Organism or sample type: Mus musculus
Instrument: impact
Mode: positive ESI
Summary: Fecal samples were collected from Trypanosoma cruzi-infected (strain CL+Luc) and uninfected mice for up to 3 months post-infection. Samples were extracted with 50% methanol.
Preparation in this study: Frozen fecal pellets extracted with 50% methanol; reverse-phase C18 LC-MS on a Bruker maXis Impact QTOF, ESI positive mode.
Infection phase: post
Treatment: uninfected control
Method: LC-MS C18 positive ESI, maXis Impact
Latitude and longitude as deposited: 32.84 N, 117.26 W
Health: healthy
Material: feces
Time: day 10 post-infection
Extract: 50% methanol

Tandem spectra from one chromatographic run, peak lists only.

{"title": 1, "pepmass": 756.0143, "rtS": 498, "mz": [99.0850, 103.0438, 115.0801, 117.0960, 118.0982, 157.1085, 157.1266, 158.0806, 175.1372, 186.1285, 233.1781, 313.2002, 333.1560, 371.2415, 389.2570, 391.1923, 447.2953, 449.2406, 505.3415, 507.2803, 565.3242, 681.4014, 739.4418, 740.4495, 752.0030, 752.5051, 753.0051, 753.5046], "intensity": [31, 21, 26, 100, 15, 24, 23, 16, 84, 19, 38, 18, 16, 14, 30, 17, 22, 18, 17, 17, 20, 26, 26, 16, 19, 78, 50, 15]}

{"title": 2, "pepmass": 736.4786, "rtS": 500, "mz": [87.0486, 99.0859, 103.0443, 108.0909, 115.0798, 117.0954, 157.1102, 157.1251, 175.1364, 186.1281, 215.1501, 233.1764, 255.1584, 313.2024, 331.2140, 347.1662, 389.2523, 390.2544, 405.2081, 447.2907, 463.2490, 505.3334, 521.2926, 563.3713, 579.3425, 637.3786, 695.4206, 736.4786], "intensity": [1, 2, 3, 1, 1, 6, 2, 3, 7, 3, 1, 3, 2, 2, 2, 2, 2, 2, 2, 2, 2, 2, 2, 2, 2, 2, 1, 100]}

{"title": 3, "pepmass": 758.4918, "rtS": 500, "mz": [87.0493, 99.0834, 103.0445, 115.0805, 117.0964, 131.0748, 133.0889, 157.1061, 157.1284, 158.0790, 175.1371, 186.1287, 215.1488, 233.1781, 313.1995, 331.2106, 389.2519, 391.1961, 447.2946, 449.2366, 563.3803, 565.3195, 623.3577, 681.4036, 682.4082, 739.4503, 740.4429, 758.4908], "intensity": [2, 2, 2, 3, 6, 1, 2, 3, 2, 3, 5, 4, 2, 3, 2, 2, 4, 2, 2, 2, 2, 2, 3, 3, 1, 3, 1, 100]}

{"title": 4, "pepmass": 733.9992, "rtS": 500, "mz": [87.0494, 99.0855, 103.0434, 115.0805, 117.0959, 133.0914, 157.1085, 157.1266, 175.1374, 186.1292, 233.1798, 249.1338, 306.2818, 307.2837, 313.2002, 347.1664, 389.2531, 405.2142, 447.2934, 463.2576, 505.3374, 521.2868, 579.3334, 637.3742, 695.4250, 696.4316, 730.4935, 730.9913], "intensity": [23, 36, 32, 50, 100, 26, 26, 42, 96, 40, 54, 31, 65, 24, 28, 31, 56, 29, 41, 30, 31, 34, 33, 39, 43, 22, 60, 31]}

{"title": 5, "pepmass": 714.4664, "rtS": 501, "mz": [99.0862, 103.0439, 115.0800, 117.0959, 157.1080, 157.1270, 175.1381, 186.1264, 205.1113, 215.1495, 233.1755, 313.2018, 331.2063, 361.1856, 371.2424, 389.2520, 419.2286, 447.2953, 477.2654, 505.3365, 535.3109, 593.3540, 651.3969, 685.4541, 685.9569, 709.4335, 710.4431, 714.4657], "intensity": [2, 2, 1, 4, 1, 2, 4, 3, 1, 2, 2, 1, 1, 2, 1, 4, 2, 2, 2, 1, 2, 3, 2, 1, 1, 3, 1, 100]}

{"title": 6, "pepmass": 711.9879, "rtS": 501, "mz": [81.0382, 99.0868, 103.0448, 108.0915, 115.0807, 117.0951, 147.0693, 157.1083, 157.1260, 175.1369, 186.1274, 233.1797, 291.2207, 303.1455, 313.2018, 331.2146, 361.1821, 389.2516, 419.2314, 447.2918, 477.2694, 505.3331, 535.3076, 593.3528, 651.3918, 708.4768, 708.9677, 709.4473], "intensity": [21, 26, 33, 27, 30, 100, 20, 35, 39, 81, 20, 53, 17, 21, 28, 21, 27, 40, 35, 25, 24, 20, 43, 40, 40, 44, 18, 41]}

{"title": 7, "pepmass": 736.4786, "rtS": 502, "mz": [87.0492, 99.0865, 103.0438, 117.0950, 157.1089, 175.1355, 186.1286, 233.1753, 255.1621, 289.1345, 291.2153, 313.2012, 331.2138, 347.1687, 389.2534, 405.2103, 429.2857, 447.2999, 463.2531, 505.3366, 521.2961, 563.3736, 579.3303, 621.4149, 637.3741, 695.4190, 696.4145, 736.4786], "intensity": [3, 3, 2, 9, 4, 5, 3, 3, 2, 1, 1, 2, 2, 1, 3, 2, 1, 3, 3, 2, 3, 2, 2, 1, 3, 2, 1, 100]}

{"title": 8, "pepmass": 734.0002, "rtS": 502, "mz": [87.0499, 99.0859, 103.0449, 115.0796, 117.0964, 157.1277, 175.1372, 186.1245, 233.1797, 306.2823, 307.2868, 347.1688, 371.2437, 389.2526, 405.2121, 447.2964, 463.2587, 505.3384, 521.2974, 563.3785, 579.3385, 637.3768, 695.4131, 707.4849, 729.9852, 730.4935, 730.9911, 731.5132], "intensity": [12, 14, 34, 16, 43, 15, 49, 19, 22, 52, 22, 10, 15, 23, 14, 18, 13, 18, 22, 11, 22, 29, 11, 13, 32, 100, 55, 13]}

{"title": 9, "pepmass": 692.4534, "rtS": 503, "mz": [87.0506, 99.0850, 103.0442, 117.0955, 157.1067, 175.1361, 186.1277, 215.1510, 233.1790, 313.2011, 331.2094, 371.2423, 375.1992, 389.2528, 433.2430, 434.2413, 447.2941, 448.2937, 491.2822, 505.3365, 549.3274, 607.3657, 608.3729, 663.4546, 663.9561, 665.4071, 689.4263, 692.4524], "intensity": [1, 1, 3, 6, 2, 4, 1, 1, 2, 2, 1, 1, 1, 2, 3, 1, 1, 1, 3, 1, 3, 3, 1, 2, 1, 3, 1, 100]}

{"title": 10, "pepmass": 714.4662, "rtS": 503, "mz": [87.0504, 99.0858, 103.0441, 115.0796, 117.0953, 147.0680, 157.1105, 175.1369, 186.1279, 205.1117, 233.1792, 313.1993, 331.2139, 361.1853, 389.2543, 419.2272, 447.2946, 448.2987, 477.2680, 505.3357, 535.3122, 536.3140, 593.3553, 651.3954, 685.4595, 709.4367, 710.4353, 714.4656], "intensity": [1, 1, 3, 1, 5, 1, 3, 5, 3, 1, 2, 2, 2, 3, 1, 4, 3, 1, 1, 2, 2, 2, 3, 2, 1, 3, 2, 100]}

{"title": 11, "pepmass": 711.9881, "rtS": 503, "mz": [87.0519, 99.0862, 103.0431, 115.0805, 117.0955, 133.0895, 147.0707, 157.1230, 175.1372, 186.1285, 215.1498, 233.1744, 361.1880, 389.2540, 419.2248, 447.2919, 477.2697, 535.3065, 593.3548, 651.4013, 685.4544, 707.9807, 708.4781, 708.7883, 708.9822, 709.1236, 709.4676, 709.7863], "intensity": [22, 29, 50, 39, 67, 26, 22, 23, 82, 25, 35, 44, 25, 24, 41, 33, 26, 57, 34, 46, 24, 26, 100, 57, 70, 71, 68, 32]}

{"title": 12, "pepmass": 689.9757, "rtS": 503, "mz": [99.0859, 103.0445, 115.0804, 117.0961, 157.1056, 157.1277, 161.0849, 175.1372, 186.1268, 233.1790, 313.1971, 331.2115, 375.1969, 389.2523, 433.2445, 447.2936, 491.2863, 549.3224, 607.3687, 608.3698, 630.0797, 630.4161, 663.4496, 663.9443, 665.4146, 686.4574, 686.9573, 687.5006], "intensity": [25, 40, 28, 100, 30, 39, 31, 100, 37, 77, 30, 43, 37, 48, 61, 34, 35, 46, 44, 31, 37, 28, 36, 25, 50, 58, 40, 30]}

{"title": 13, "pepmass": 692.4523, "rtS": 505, "mz": [87.0495, 99.0880, 103.0443, 117.0957, 133.0902, 157.1056, 157.1255, 175.1355, 186.1271, 219.1250, 233.1772, 255.1605, 313.2017, 317.1560, 331.2139, 371.2470, 375.1996, 389.2510, 433.2421, 491.2840, 505.3303, 549.3257, 563.3786, 607.3672, 634.7537, 665.4013, 689.4534, 692.4515], "intensity": [1, 2, 4, 4, 2, 3, 2, 5, 3, 2, 2, 2, 1, 2, 2, 2, 3, 3, 3, 2, 2, 2, 2, 3, 2, 3, 3, 100]}

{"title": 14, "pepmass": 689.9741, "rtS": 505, "mz": [81.0373, 87.0507, 99.0852, 103.0435, 108.0914, 115.0802, 117.0962, 133.0909, 157.1069, 157.1274, 175.1369, 177.1183, 186.1244, 233.1785, 375.2006, 389.2548, 433.2465, 447.2931, 491.2835, 549.3218, 607.3652, 630.0812, 663.9471, 665.4104, 686.4589, 686.9677, 687.4122, 687.4666], "intensity": [20, 28, 43, 45, 28, 40, 100, 20, 28, 34, 67, 28, 19, 67, 24, 44, 41, 35, 42, 29, 40, 22, 23, 42, 81, 39, 20, 28]}

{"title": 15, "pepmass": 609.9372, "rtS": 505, "mz": [87.0489, 89.0658, 95.0919, 109.1061, 117.0963, 163.1530, 175.1371, 189.1668, 203.1857, 233.1759, 243.2124, 257.2295, 285.2584, 313.2038, 331.2103, 369.3542, 370.3589, 371.2438, 389.2533, 403.2296, 447.2941, 505.3321, 506.3110, 563.3734, 606.3905, 606.7193, 606.9015, 607.3966], "intensity": [21, 18, 13, 15, 47, 26, 31, 13, 24, 12, 13, 19, 17, 18, 13, 100, 35, 13, 28, 16, 26, 27, 11, 19, 23, 21, 12, 13]}

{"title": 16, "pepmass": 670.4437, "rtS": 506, "mz": [87.0497, 99.0853, 115.0819, 117.0953, 133.0900, 157.1269, 175.1388, 177.1213, 186.1310, 233.1773, 313.2014, 331.1776, 331.2119, 371.2479, 389.2194, 389.2571, 447.2545, 447.2954, 448.2576, 505.3003, 563.3502, 564.3361, 610.4189, 621.3934, 641.4371, 641.9376, 667.4858, 670.4409], "intensity": [1, 1, 1, 7, 2, 1, 4, 1, 1, 2, 2, 1, 2, 2, 2, 1, 3, 2, 1, 3, 3, 1, 1, 2, 3, 3, 1, 100]}

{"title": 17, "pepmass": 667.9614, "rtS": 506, "mz": [99.0868, 108.0902, 115.0816, 117.0590, 117.0968, 157.1306, 175.1385, 186.1126, 233.1791, 291.2203, 313.2022, 389.2189, 389.2541, 447.2688, 447.2992, 505.3038, 561.3242, 563.3414, 621.3855, 622.3848, 641.4365, 641.9393, 642.4339, 664.4467, 664.7645, 665.0957, 665.4338, 665.7570], "intensity": [26, 14, 14, 35, 63, 24, 57, 22, 39, 22, 30, 29, 35, 29, 28, 31, 14, 43, 33, 17, 48, 35, 14, 22, 55, 100, 52, 17]}

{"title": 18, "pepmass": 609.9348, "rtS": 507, "mz": [99.0858, 115.0804, 117.0960, 131.0772, 157.1087, 175.1377, 186.1275, 233.1819, 255.1605, 259.2441, 313.2047, 369.3560, 370.3570, 371.2399, 389.2520, 390.2518, 429.2802, 447.2952, 461.2758, 505.3342, 563.3725, 583.3334, 586.7077, 592.3743, 606.3762, 606.7159, 606.8976, 607.3999], "intensity": [51, 38, 81, 35, 29, 70, 30, 33, 30, 31, 43, 89, 34, 45, 78, 31, 26, 100, 34, 67, 64, 29, 39, 26, 33, 36, 33, 37]}

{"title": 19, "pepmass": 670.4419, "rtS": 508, "mz": [81.0364, 87.0506, 99.0866, 117.0591, 117.0965, 157.1088, 175.1382, 177.1165, 186.1283, 233.1791, 313.2029, 331.1760, 331.2142, 371.2086, 371.2443, 389.2204, 389.2507, 447.2639, 447.2985, 505.3021, 506.3008, 563.3405, 610.0836, 621.3821, 641.4368, 641.9379, 642.4437, 670.4409], "intensity": [1, 2, 2, 3, 3, 1, 3, 1, 2, 2, 2, 1, 1, 1, 1, 3, 2, 2, 2, 3, 1, 2, 1, 1, 3, 2, 1, 100]}

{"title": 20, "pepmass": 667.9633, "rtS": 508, "mz": [99.0857, 117.0606, 117.0964, 157.1097, 157.1274, 175.1033, 175.1367, 186.1290, 233.1786, 313.2014, 371.2426, 389.2115, 389.2549, 447.2622, 447.2920, 505.3031, 563.3453, 610.0717, 610.4147, 621.3829, 641.4405, 641.9288, 664.4553, 664.7670, 664.9555, 665.1006, 665.4347, 665.7672], "intensity": [11, 9, 33, 8, 14, 9, 18, 11, 12, 12, 10, 12, 22, 23, 17, 25, 13, 12, 10, 16, 19, 12, 12, 69, 10, 100, 63, 25]}

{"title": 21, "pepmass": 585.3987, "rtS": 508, "mz": [99.0858, 117.0958, 133.0918, 175.1392, 177.1186, 233.1784, 331.2112, 371.2428, 389.2553, 404.2352, 437.2376, 447.2951, 462.2927, 491.3150, 495.2787, 505.3414, 506.3412, 520.3246, 521.3324, 553.3239, 563.3890, 564.3823, 582.3809, 582.8887, 583.3900], "intensity": [38, 78, 49, 100, 30, 41, 63, 40, 80, 32, 66, 81, 31, 36, 68, 45, 28, 46, 28, 35, 45, 26, 25, 26, 62]}

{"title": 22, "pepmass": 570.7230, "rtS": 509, "mz": [59.0587, 89.0669, 115.0792, 117.0962, 133.0923, 157.1065, 175.1367, 177.1144, 313.2011, 331.2133, 371.2372, 389.2552, 393.2131, 440.2667, 447.2910, 448.2962, 451.2508, 460.8060, 469.2894, 498.3056, 505.3338, 509.2991, 527.3458, 567.3333, 568.3676], "intensity": [19, 29, 21, 100, 30, 25, 43, 30, 27, 44, 23, 67, 25, 21, 58, 19, 23, 18, 27, 21, 44, 32, 21, 27, 21]}

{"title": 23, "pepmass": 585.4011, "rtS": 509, "mz": [81.0359, 117.0959, 133.0946, 144.0836, 157.1087, 175.1353, 177.1187, 233.1789, 313.2062, 331.2151, 371.2419, 389.2542, 430.2830, 433.2668, 437.2328, 447.2943, 462.2831, 491.3055, 495.2583, 505.3373, 520.3293, 553.3135, 554.3150, 579.3795, 582.0347, 582.3552, 583.3948, 585.3940], "intensity": [33, 100, 52, 37, 58, 61, 40, 58, 38, 34, 44, 78, 48, 42, 44, 78, 63, 49, 33, 83, 29, 73, 31, 32, 54, 45, 69, 37]}

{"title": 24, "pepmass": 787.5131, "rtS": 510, "mz": [87.0490, 99.0847, 103.0436, 115.0797, 117.0957, 157.1070, 157.1255, 158.0810, 175.1373, 186.1291, 215.1501, 233.1779, 244.1718, 313.2015, 331.2132, 333.1542, 389.2555, 391.1968, 447.2939, 449.2365, 505.3371, 507.2797, 565.3212, 566.3307, 623.3607, 681.4022, 739.4431, 787.5125], "intensity": [3, 2, 2, 3, 9, 4, 4, 2, 9, 4, 3, 4, 2, 3, 2, 1, 5, 3, 5, 3, 3, 2, 3, 2, 3, 3, 3, 100]}

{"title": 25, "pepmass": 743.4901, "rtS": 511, "mz": [87.0500, 99.0860, 103.0447, 108.0917, 115.0810, 117.0956, 157.1068, 157.1290, 175.1380, 186.1289, 215.1500, 233.1790, 291.2199, 313.2022, 361.1848, 371.2426, 389.2520, 419.2269, 447.2904, 477.2685, 505.3414, 535.3081, 563.3807, 593.3517, 651.3962, 709.4301, 714.4873, 743.4868], "intensity": [2, 3, 4, 2, 2, 9, 3, 3, 8, 4, 2, 4, 2, 3, 2, 2, 4, 3, 4, 3, 2, 3, 2, 4, 3, 3, 2, 100]}

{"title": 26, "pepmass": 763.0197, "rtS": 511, "mz": [87.0488, 99.0867, 103.0438, 108.0909, 115.0806, 117.0959, 157.1082, 157.1259, 175.1375, 186.1267, 215.1494, 233.1783, 331.2139, 347.1704, 389.2528, 405.2129, 447.2947, 463.2539, 505.3362, 521.2940, 563.3754, 579.3375, 637.3744, 695.4235, 696.4226, 753.4630, 759.5063, 760.0126], "intensity": [21, 40, 43, 20, 20, 100, 36, 43, 99, 30, 19, 57, 18, 39, 30, 24, 28, 43, 32, 32, 19, 36, 27, 33, 20, 42, 46, 20]}

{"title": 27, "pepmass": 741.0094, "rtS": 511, "mz": [87.0495, 99.0841, 103.0428, 108.0915, 115.0812, 117.0961, 137.1117, 157.1268, 175.1372, 186.1281, 205.1091, 215.1490, 233.1777, 313.2027, 331.2162, 361.1855, 389.2522, 419.2271, 447.2926, 477.2675, 535.3130, 593.3543, 651.3947, 652.3990, 709.4368, 710.4419, 737.4896, 737.9827], "intensity": [34, 21, 35, 22, 46, 98, 19, 37, 100, 36, 29, 25, 81, 19, 23, 22, 44, 29, 51, 30, 35, 32, 44, 18, 43, 22, 34, 19]}

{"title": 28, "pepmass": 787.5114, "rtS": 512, "mz": [87.0507, 99.0851, 103.0462, 115.0800, 117.0955, 118.0984, 133.0910, 157.1094, 157.1264, 158.0799, 175.1373, 186.1275, 215.1477, 233.1781, 291.2192, 313.2008, 331.2111, 389.2547, 391.2010, 447.2943, 449.2345, 505.3309, 507.2720, 565.3319, 623.3581, 681.4089, 739.4437, 787.5128], "intensity": [3, 6, 3, 3, 11, 2, 2, 3, 5, 2, 7, 5, 2, 3, 2, 3, 3, 4, 2, 4, 4, 4, 3, 2, 3, 3, 4, 100]}

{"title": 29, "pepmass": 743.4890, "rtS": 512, "mz": [87.0497, 99.0858, 103.0439, 108.0910, 115.0810, 117.0962, 157.1078, 175.1370, 177.1191, 186.1276, 215.1464, 233.1772, 313.2018, 361.1882, 389.2522, 419.2274, 447.2934, 477.2709, 505.3344, 535.3103, 593.3527, 621.4260, 651.3996, 652.3918, 709.4366, 710.4430, 714.4833, 743.4865], "intensity": [2, 2, 3, 1, 2, 7, 2, 5, 1, 3, 1, 3, 3, 2, 4, 3, 4, 2, 3, 3, 3, 1, 3, 1, 4, 1, 2, 100]}

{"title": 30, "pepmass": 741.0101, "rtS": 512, "mz": [87.0495, 99.0860, 103.0447, 108.0911, 115.0810, 117.0963, 147.0686, 157.1081, 157.1256, 172.0950, 175.1368, 186.1275, 233.1770, 361.1820, 389.2572, 419.2250, 447.2953, 477.2710, 505.3361, 506.3350, 535.3084, 563.3751, 593.3484, 651.3938, 679.4506, 709.4373, 710.4454, 737.4889], "intensity": [33, 23, 41, 25, 32, 100, 20, 42, 35, 19, 86, 37, 51, 19, 37, 36, 39, 36, 23, 20, 23, 27, 35, 40, 20, 33, 20, 55]}

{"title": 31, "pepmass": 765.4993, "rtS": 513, "mz": [99.0858, 103.0440, 115.0819, 117.0967, 133.0899, 157.1074, 163.1016, 175.1371, 186.1266, 215.1515, 233.1774, 313.2008, 331.2153, 347.1706, 389.2536, 405.2129, 447.2926, 463.2576, 505.3343, 521.2996, 563.3806, 579.3391, 621.4265, 637.3746, 695.4187, 753.4492, 763.5250, 765.5001], "intensity": [3, 3, 3, 11, 2, 5, 2, 8, 3, 2, 3, 2, 3, 2, 6, 2, 4, 2, 2, 2, 2, 2, 2, 3, 3, 3, 2, 100]}

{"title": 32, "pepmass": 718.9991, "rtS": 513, "mz": [87.0496, 99.0846, 103.0435, 108.0914, 115.0802, 117.0958, 157.1088, 157.1273, 161.0855, 175.1369, 186.1278, 233.1778, 291.2176, 313.1993, 331.2101, 375.2043, 389.2539, 433.2403, 447.2952, 491.2818, 505.3295, 549.3263, 563.3711, 607.3651, 608.3732, 665.4153, 715.4780, 716.4697], "intensity": [25, 18, 40, 37, 35, 100, 22, 47, 23, 95, 33, 49, 20, 28, 24, 21, 49, 33, 30, 44, 22, 34, 20, 27, 16, 21, 30, 15]}

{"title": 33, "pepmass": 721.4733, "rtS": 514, "mz": [87.0495, 99.0858, 101.1022, 103.0447, 115.0806, 117.0961, 133.0919, 157.1081, 157.1272, 175.1375, 177.1193, 186.1283, 233.1784, 313.1999, 331.2134, 375.2011, 389.2545, 433.2403, 447.2953, 491.2815, 505.3362, 549.3279, 607.3698, 665.4154, 692.4735, 718.4547, 718.7928, 721.4743], "intensity": [1, 1, 1, 3, 2, 6, 2, 2, 2, 4, 1, 4, 3, 2, 2, 3, 3, 3, 2, 3, 2, 3, 2, 3, 2, 1, 1, 100]}

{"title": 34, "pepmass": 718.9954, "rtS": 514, "mz": [99.0853, 103.0430, 115.0804, 117.0962, 131.0737, 133.0928, 157.1266, 161.0845, 175.1364, 179.1012, 186.1273, 233.1778, 291.2197, 313.2048, 375.1978, 389.2541, 433.2421, 434.2487, 447.2870, 491.2893, 505.3325, 549.3235, 607.3730, 621.4172, 658.7595, 665.4127, 692.4670, 715.4895], "intensity": [27, 26, 12, 100, 14, 11, 36, 19, 74, 14, 26, 45, 13, 14, 18, 41, 32, 14, 22, 23, 26, 24, 33, 15, 11, 32, 15, 20]}

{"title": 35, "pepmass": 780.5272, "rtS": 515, "mz": [99.0852, 117.0957, 131.0739, 133.0903, 151.0893, 157.1084, 157.1252, 175.1370, 177.1186, 186.1285, 233.1780, 291.2193, 313.2003, 319.1763, 331.2113, 377.2189, 389.2520, 435.2584, 447.2928, 493.2992, 505.3317, 551.3401, 609.3791, 667.4197, 668.4330, 725.4602, 776.9910, 780.5236], "intensity": [3, 11, 2, 2, 5, 4, 4, 8, 2, 5, 5, 2, 2, 2, 2, 3, 5, 2, 5, 3, 4, 2, 3, 4, 2, 3, 3, 100]}

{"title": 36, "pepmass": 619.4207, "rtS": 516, "mz": [87.0496, 89.0637, 99.0852, 108.0921, 115.0804, 117.0950, 133.0909, 144.0825, 157.1269, 175.1356, 177.1172, 188.1060, 233.1796, 255.1617, 331.2156, 371.2452, 389.2525, 447.2931, 455.2774, 481.2592, 505.3392, 539.3030, 561.3718, 563.3798, 597.3471, 617.3821, 617.4360], "intensity": [23, 22, 29, 17, 23, 100, 18, 16, 21, 54, 17, 20, 44, 22, 20, 25, 30, 59, 17, 31, 38, 19, 23, 27, 45, 16, 17]}

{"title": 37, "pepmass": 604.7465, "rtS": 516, "mz": [89.0657, 99.0849, 117.0976, 133.0911, 157.1276, 166.0951, 175.1368, 177.1171, 233.1804, 255.1608, 313.2030, 331.2117, 339.2152, 369.3531, 371.2363, 389.2502, 403.2456, 433.2735, 437.2375, 447.2925, 451.2200, 505.3329, 549.3388, 563.3773], "intensity": [33, 40, 100, 56, 59, 27, 74, 33, 35, 36, 25, 27, 33, 33, 27, 86, 26, 26, 38, 62, 30, 48, 25, 60]}

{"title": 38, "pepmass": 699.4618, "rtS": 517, "mz": [81.0374, 87.0504, 89.0648, 99.0860, 117.0590, 117.0946, 133.0906, 157.1058, 157.1277, 175.1370, 186.1276, 233.1773, 313.2020, 331.2116, 389.2149, 389.2538, 390.2206, 447.2597, 505.3031, 505.3398, 563.3409, 564.3512, 621.3800, 639.4255, 670.4539, 670.9590, 679.4252, 699.4598], "intensity": [2, 2, 1, 2, 3, 7, 3, 1, 3, 6, 2, 3, 2, 2, 2, 4, 2, 3, 3, 2, 3, 1, 2, 2, 2, 4, 3, 100]}

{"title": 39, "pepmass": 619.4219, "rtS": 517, "mz": [87.0508, 115.0790, 117.0953, 133.0908, 144.0827, 157.1109, 166.0942, 175.1388, 177.1180, 313.2020, 331.2106, 371.2473, 389.2496, 390.2559, 447.2925, 455.2718, 481.2640, 484.2936, 505.3297, 513.3048, 539.3019, 540.3090, 563.3761, 571.3605, 597.3486, 600.3737, 617.3710, 617.4684], "intensity": [18, 23, 100, 38, 26, 21, 22, 39, 26, 22, 20, 28, 77, 23, 75, 23, 36, 20, 48, 23, 42, 21, 30, 22, 48, 21, 22, 18]}

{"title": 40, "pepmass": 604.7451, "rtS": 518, "mz": [89.0649, 117.0963, 133.0901, 144.0790, 157.1045, 157.1289, 166.0948, 175.1376, 177.1160, 233.1794, 291.2272, 313.1978, 331.2107, 371.2387, 389.2556, 437.2370, 447.2910, 448.2995, 462.2873, 487.3229, 491.3035, 495.2842, 505.3342, 520.3268, 553.3194, 563.3716, 578.3680, 601.3816], "intensity": [33, 87, 46, 26, 25, 43, 23, 75, 46, 33, 23, 58, 45, 47, 100, 42, 76, 36, 29, 31, 32, 26, 62, 35, 46, 35, 28, 25]}

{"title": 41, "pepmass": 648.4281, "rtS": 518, "mz": [115.0816, 117.0965, 157.1061, 157.1260, 175.1376, 177.1152, 389.2542, 403.2331, 447.2943, 505.3315, 519.3083, 561.3557, 563.3784, 590.7212, 612.4163, 612.9178, 613.4205, 613.9220, 644.7400, 645.0797, 645.4108, 645.4694, 645.7438, 646.0817, 646.4044, 646.4642, 646.7408, 648.4268], "intensity": [5, 16, 4, 6, 9, 4, 7, 5, 6, 9, 4, 3, 6, 6, 31, 26, 11, 6, 11, 20, 22, 13, 14, 8, 4, 6, 4, 100]}

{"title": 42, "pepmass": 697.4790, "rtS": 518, "mz": [89.0656, 99.0853, 115.0814, 117.0600, 117.0956, 133.0892, 157.1265, 175.1381, 186.1300, 233.1793, 313.1995, 371.2398, 389.2203, 389.2522, 447.2600, 447.2938, 505.2987, 563.3420, 563.3745, 564.3454, 621.3892, 639.4240, 639.7535, 670.4609, 670.9632, 679.4214, 680.4340, 693.7861], "intensity": [19, 18, 23, 40, 100, 42, 29, 83, 20, 39, 24, 19, 38, 42, 38, 27, 47, 39, 31, 17, 30, 19, 18, 42, 17, 30, 19, 16]}

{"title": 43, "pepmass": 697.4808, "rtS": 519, "mz": [81.0394, 99.0871, 115.0807, 117.0601, 117.0962, 133.0906, 157.1091, 157.1256, 175.1016, 175.1382, 186.1259, 233.1787, 313.1996, 331.2108, 389.2184, 389.2521, 447.2585, 447.2930, 505.2986, 505.3345, 563.3411, 621.3896, 639.7609, 670.4582, 670.9645, 679.4296, 680.4213, 693.9775], "intensity": [18, 47, 28, 44, 100, 19, 50, 37, 22, 62, 21, 37, 36, 25, 35, 46, 35, 45, 42, 26, 24, 30, 31, 48, 32, 44, 19, 19]}

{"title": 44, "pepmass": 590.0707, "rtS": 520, "mz": [99.0877, 115.0790, 117.0954, 133.0914, 157.1066, 157.1272, 175.1367, 177.1158, 233.1779, 313.2030, 331.2122, 371.2425, 389.2507, 390.2541, 393.2084, 407.2025, 411.2535, 440.2685, 447.2957, 451.2531, 469.2905, 498.3063, 505.3345, 509.2954, 563.3782, 564.3772, 567.3409, 587.5412], "intensity": [32, 33, 100, 45, 24, 25, 86, 35, 28, 48, 49, 24, 71, 21, 60, 20, 20, 23, 89, 37, 29, 21, 48, 42, 25, 21, 52, 24]}

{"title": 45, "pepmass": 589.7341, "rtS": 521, "mz": [87.0489, 89.0656, 99.0877, 115.0796, 117.0952, 133.0887, 157.1074, 166.0969, 175.1373, 233.1777, 255.1609, 313.2011, 331.2125, 353.2041, 371.2451, 389.2538, 393.2113, 429.2856, 447.2961, 451.2596, 469.2895, 469.7929, 505.3383, 509.2945, 563.3714, 567.3356, 585.3696, 586.7109], "intensity": [36, 36, 42, 31, 70, 52, 29, 46, 76, 40, 28, 36, 50, 37, 54, 84, 66, 33, 100, 29, 47, 29, 79, 49, 67, 72, 44, 29]}

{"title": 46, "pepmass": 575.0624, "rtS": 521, "mz": [89.0653, 115.0791, 117.0953, 131.0748, 133.0889, 157.1117, 175.1386, 177.1174, 233.1792, 313.2023, 331.2075, 332.2103, 349.1853, 360.2185, 387.2323, 389.2490, 407.2277, 418.2610, 429.2819, 447.2918, 448.2991, 465.2794, 476.3035, 505.3322, 523.3109, 563.3757, 572.0504, 573.4183], "intensity": [22, 27, 60, 18, 25, 24, 46, 22, 32, 33, 33, 21, 45, 37, 18, 100, 18, 29, 33, 100, 23, 26, 35, 67, 27, 50, 21, 22]}

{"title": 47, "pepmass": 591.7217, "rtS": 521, "mz": [89.0669, 115.0807, 117.0960, 133.0921, 166.0948, 175.1362, 188.1083, 233.1768, 313.2033, 331.2103, 353.2128, 371.2414, 389.2519, 390.2554, 393.2114, 440.2690, 447.2935, 448.2994, 469.2897, 505.3374, 506.3391, 509.2917, 563.3776, 564.3785, 567.3375, 585.3774, 589.3654, 591.7217], "intensity": [4, 6, 16, 5, 7, 11, 4, 4, 5, 8, 3, 6, 17, 4, 6, 6, 16, 3, 7, 12, 3, 7, 5, 3, 9, 3, 6, 100]}

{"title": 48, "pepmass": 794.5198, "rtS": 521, "mz": [87.0497, 99.0852, 103.0440, 115.0794, 117.0956, 157.1093, 175.1373, 186.1283, 215.1492, 233.1782, 313.2005, 347.1713, 371.2467, 389.2530, 405.2097, 447.2938, 463.2516, 505.3327, 521.2965, 563.3813, 579.3377, 621.4157, 637.3767, 695.4188, 753.4579, 791.5016, 792.5308, 794.5223], "intensity": [2, 4, 2, 2, 6, 3, 6, 4, 2, 3, 2, 2, 2, 5, 3, 5, 3, 2, 2, 2, 3, 2, 3, 4, 4, 2, 2, 100]}

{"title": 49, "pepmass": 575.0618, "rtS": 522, "mz": [87.0506, 99.0855, 117.0964, 133.0892, 144.0823, 166.0982, 175.1375, 177.1170, 313.2036, 331.2092, 349.1849, 371.2443, 389.2548, 390.2557, 407.2260, 429.2834, 447.2901, 447.7826, 448.2836, 465.2667, 476.2983, 503.3196, 505.3319, 505.8205, 523.3134, 563.3689, 572.0405, 572.3732], "intensity": [19, 22, 100, 25, 18, 15, 41, 25, 33, 43, 32, 29, 82, 23, 21, 22, 73, 16, 16, 32, 17, 19, 52, 22, 35, 42, 17, 21]}

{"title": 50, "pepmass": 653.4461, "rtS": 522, "mz": [87.0481, 89.0649, 99.0866, 115.0828, 117.0963, 133.0915, 144.0816, 157.1278, 175.1365, 177.1147, 233.1779, 349.1857, 363.2016, 389.2581, 447.2900, 505.3335, 521.3282, 565.3563, 579.3755, 595.3958, 595.7317, 596.0706, 609.3864, 625.3823, 650.0877, 650.4099, 651.4205], "intensity": [46, 46, 22, 32, 92, 100, 34, 37, 43, 40, 41, 25, 25, 25, 34, 28, 21, 25, 48, 61, 52, 28, 24, 22, 29, 33, 28]}

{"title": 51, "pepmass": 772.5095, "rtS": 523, "mz": [87.0499, 99.0863, 103.0442, 115.0806, 117.0964, 157.1078, 157.1265, 172.0950, 175.1378, 186.1299, 205.1095, 215.1492, 233.1779, 313.2001, 331.2117, 361.1866, 389.2538, 419.2266, 447.2949, 477.2669, 505.3368, 535.3072, 593.3500, 651.3931, 652.3979, 709.4429, 767.4737, 772.5077], "intensity": [2, 4, 3, 2, 8, 3, 2, 2, 5, 3, 2, 2, 3, 3, 2, 2, 4, 3, 3, 3, 2, 3, 3, 4, 2, 3, 3, 100]}
